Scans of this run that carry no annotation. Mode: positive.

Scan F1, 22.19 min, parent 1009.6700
| Product m/z | height |
| ---: | ---: |
| 321.133 | 603 |
| 322.136 | 559 |
| 377.196 | 469 |
| 378.200 | 655 |
| 415.177 | 567 |
| 416.179 | 793 |
| 417.180 | 448 |
| 470.191 | 387 |
| 472.243 | 391 |
| 487.197 | 557 |
| 488.200 | 879 |
| 489.204 | 683 |
| 526.251 | 347 |
| 544.262 | 369 |
| 545.266 | 418 |
| 582.318 | 351 |
| 600.323 | 369 |
| 601.330 | 451 |
| 636.252 | 1000 |
| 637.256 | 977 |
| 655.266 | 386 |
| 692.313 | 354 |

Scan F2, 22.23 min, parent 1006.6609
| Product m/z | height |
| ---: | ---: |
| 219.175 | 264 |
| 321.133 | 574 |
| 377.196 | 650 |
| 415.175 | 808 |
| 416.181 | 162 |
| 469.186 | 418 |
| 471.238 | 443 |
| 487.196 | 971 |
| 488.198 | 181 |
| 525.248 | 339 |
| 527.301 | 331 |
| 543.259 | 462 |
| 563.228 | 268 |
| 581.313 | 344 |
| 599.322 | 409 |
| 619.288 | 173 |
| 635.249 | 1000 |
| 636.252 | 298 |
| 653.258 | 376 |
| 691.313 | 318 |
| 731.415 | 181 |
| 747.373 | 155 |

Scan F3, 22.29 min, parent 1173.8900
| Product m/z | height |
| ---: | ---: |
| 81.071 | 11 |
| 83.086 | 11 |
| 97.102 | 26 |
| 109.101 | 10 |
| 111.117 | 18 |
| 362.385 | 11 |
| 379.394 | 42 |
| 380.397 | 40 |
| 381.400 | 15 |
| 597.434 | 1000 |
| 598.437 | 251 |
| 599.449 | 221 |
| 600.452 | 48 |

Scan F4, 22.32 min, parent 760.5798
| Product m/z | height |
| ---: | ---: |
| 75.045 | 12 |
| 86.097 | 24 |
| 87.045 | 33 |
| 89.060 | 355 |
| 107.071 | 23 |
| 131.070 | 10 |
| 133.086 | 340 |
| 177.112 | 90 |
| 184.074 | 1000 |
| 185.077 | 43 |
| 301.076 | 20 |

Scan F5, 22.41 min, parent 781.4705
| Product m/z | height |
| ---: | ---: |
| 59.050 | 7 |
| 96.995 | 7 |
| 101.071 | 13 |
| 109.102 | 9 |
| 111.081 | 7 |
| 112.076 | 8 |
| 184.073 | 31 |
| 223.064 | 10 |
| 312.363 | 34 |
| 321.167 | 289 |
| 322.170 | 34 |
| 355.071 | 9 |
| 483.292 | 56 |
| 539.246 | 37 |
| 619.418 | 19 |
| 781.471 | 1000 |

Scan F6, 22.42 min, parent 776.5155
| Product m/z | height |
| ---: | ---: |
| 89.061 | 73 |
| 91.058 | 78 |
| 170.058 | 55 |
| 184.074 | 87 |
| 207.185 | 55 |
| 223.063 | 58 |
| 249.148 | 194 |
| 267.159 | 591 |
| 268.163 | 63 |
| 285.010 | 57 |
| 299.062 | 126 |
| 299.258 | 1000 |
| 300.262 | 193 |
| 323.184 | 180 |
| 355.070 | 217 |
| 356.070 | 77 |
| 359.028 | 139 |
| 547.399 | 837 |
| 548.403 | 274 |
| 579.426 | 100 |
| 606.557 | 148 |
| 607.557 | 60 |

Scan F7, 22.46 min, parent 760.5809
| Product m/z | height |
| ---: | ---: |
| 86.097 | 22 |
| 87.045 | 40 |
| 89.060 | 298 |
| 133.086 | 250 |
| 177.113 | 73 |
| 184.074 | 1000 |
| 185.077 | 49 |
| 301.074 | 24 |

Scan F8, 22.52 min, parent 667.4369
| Product m/z | height |
| ---: | ---: |
| 242.284 | 27 |
| 283.263 | 26 |
| 311.294 | 19 |
| 312.363 | 25 |
| 599.450 | 1000 |
| 600.453 | 354 |
| 621.431 | 108 |
| 622.437 | 37 |

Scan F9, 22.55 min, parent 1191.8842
| Product m/z | height |
| ---: | ---: |
| 398.914 | 14 |
| 400.248 | 14 |
| 425.063 | 14 |
| 518.845 | 14 |
| 520.869 | 13 |
| 581.115 | 15 |
| 599.452 | 138 |
| 600.448 | 50 |
| 615.424 | 1000 |
| 615.578 | 37 |
| 616.426 | 260 |
| 1065.133 | 14 |

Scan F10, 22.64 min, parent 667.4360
| Product m/z | height |
| ---: | ---: |
| 283.264 | 14 |
| 312.363 | 16 |
| 599.450 | 1000 |
| 600.453 | 376 |
| 621.432 | 100 |
| 622.432 | 39 |

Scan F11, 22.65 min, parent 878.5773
| Product m/z | height |
| ---: | ---: |
| 219.174 | 100 |
| 415.175 | 1000 |
| 416.179 | 172 |
| 435.381 | 219 |
| 436.383 | 49 |
| 465.372 | 48 |
| 467.319 | 62 |
| 471.238 | 771 |
| 472.242 | 175 |
| 527.300 | 779 |
| 528.305 | 229 |
| 563.228 | 292 |
| 564.227 | 80 |
| 581.237 | 99 |
| 583.365 | 132 |
| 599.448 | 92 |
| 619.289 | 221 |
| 620.300 | 98 |
| 675.352 | 176 |
| 676.352 | 71 |
| 731.412 | 142 |
| 732.415 | 61 |

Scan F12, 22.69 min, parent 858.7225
| Product m/z | height |
| ---: | ---: |
| 60.045 | 228 |
| 92.048 | 58 |
| 95.086 | 34 |
| 109.102 | 41 |
| 255.269 | 41 |
| 266.285 | 225 |
| 284.295 | 1000 |
| 285.300 | 150 |
| 294.315 | 73 |
| 302.305 | 324 |
| 312.326 | 400 |
| 313.329 | 73 |
| 330.336 | 112 |
| 435.381 | 799 |
| 436.386 | 250 |
| 445.329 | 534 |
| 446.333 | 222 |
| 724.736 | 70 |
| 742.742 | 363 |
| 743.744 | 219 |
| 760.755 | 238 |
| 761.761 | 140 |

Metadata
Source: Nostoc punctiforme
MS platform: Q Exactive
Preparation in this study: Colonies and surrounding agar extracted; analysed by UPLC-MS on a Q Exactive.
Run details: genotype: wild type; strain: ATCC 29133 (PCC 73102); extract: colony and surrounding agar
Study: Nostoc punctiforme ATCC 29133
